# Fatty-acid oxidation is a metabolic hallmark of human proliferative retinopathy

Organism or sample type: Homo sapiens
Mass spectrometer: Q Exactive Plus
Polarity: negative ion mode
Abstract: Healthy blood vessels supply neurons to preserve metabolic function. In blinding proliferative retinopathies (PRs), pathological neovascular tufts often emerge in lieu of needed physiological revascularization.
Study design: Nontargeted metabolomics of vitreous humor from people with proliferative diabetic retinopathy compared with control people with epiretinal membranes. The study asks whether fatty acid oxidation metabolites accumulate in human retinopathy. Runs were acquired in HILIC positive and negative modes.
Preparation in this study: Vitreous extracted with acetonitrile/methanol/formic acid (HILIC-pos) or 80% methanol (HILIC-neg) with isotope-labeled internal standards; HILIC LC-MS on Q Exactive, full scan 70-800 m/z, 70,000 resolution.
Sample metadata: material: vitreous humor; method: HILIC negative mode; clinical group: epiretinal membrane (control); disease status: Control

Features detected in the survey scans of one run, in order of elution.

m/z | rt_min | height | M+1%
142.999 | 8.22 | 1.6e5 | -
108.996 | 8.22 | 9.5e5 | -
175.037 | 8.24 | 1.7e5 | -
141.021 | 8.24 | 1.5e5 | -
142.999 | 8.25 | 1.6e5 | -
155.947 | 8.26 | 7.0e5 | -
121.030 | 8.26 | 1.8e6 | -
95.980 | 8.26 | 5.1e5 | -
127.001 | 8.26 | 4.9e5 | -
89.024 | 8.27 | 1.5e6 | -
138.020 | 8.27 | 1.9e5 | -
155.947 | 8.28 | 6.7e5 | -
497.313 | 8.28 | 1.9e5 | -
127.001 | 8.28 | 4.8e5 | -
136.991 | 8.28 | 3.5e5 | -
122.033 | 8.28 | 2.2e5 | -
142.999 | 8.28 | 1.6e5 | -
173.961 | 8.28 | 1.5e5 | -
386.034 | 8.29 | 2.1e5 | -
166.023 | 8.31 | 4.7e5 | -
240.871 | 8.32 | 1.8e5 | -
89.024 | 8.33 | 1.6e6 | -
175.037 | 8.33 | 1.8e5 | -
105.019 | 8.33 | 1.2e6 | -
108.996 | 8.35 | 9.0e5 | -
89.024 | 8.36 | 1.6e6 | -
172.950 | 8.37 | 3.6e5 | -
175.036 | 8.37 | 2.1e5 | -
135.045 | 8.38 | 2.3e5 | -
213.075 | 8.38 | 2.2e5 | -
175.036 | 8.38 | 2.0e5 | -
179.035 | 8.38 | 6.1e5 | 11
142.999 | 8.39 | 1.5e5 | -
121.030 | 8.41 | 7.9e5 | -
254.982 | 8.42 | 4.8e5 | -
89.024 | 8.43 | 1.5e6 | -
108.996 | 8.43 | 1.0e6 | -
112.937 | 8.43 | 7.6e5 | -
633.129 | 8.43 | 5.6e5 | -
306.568 | 8.44 | 2.0e5 | -
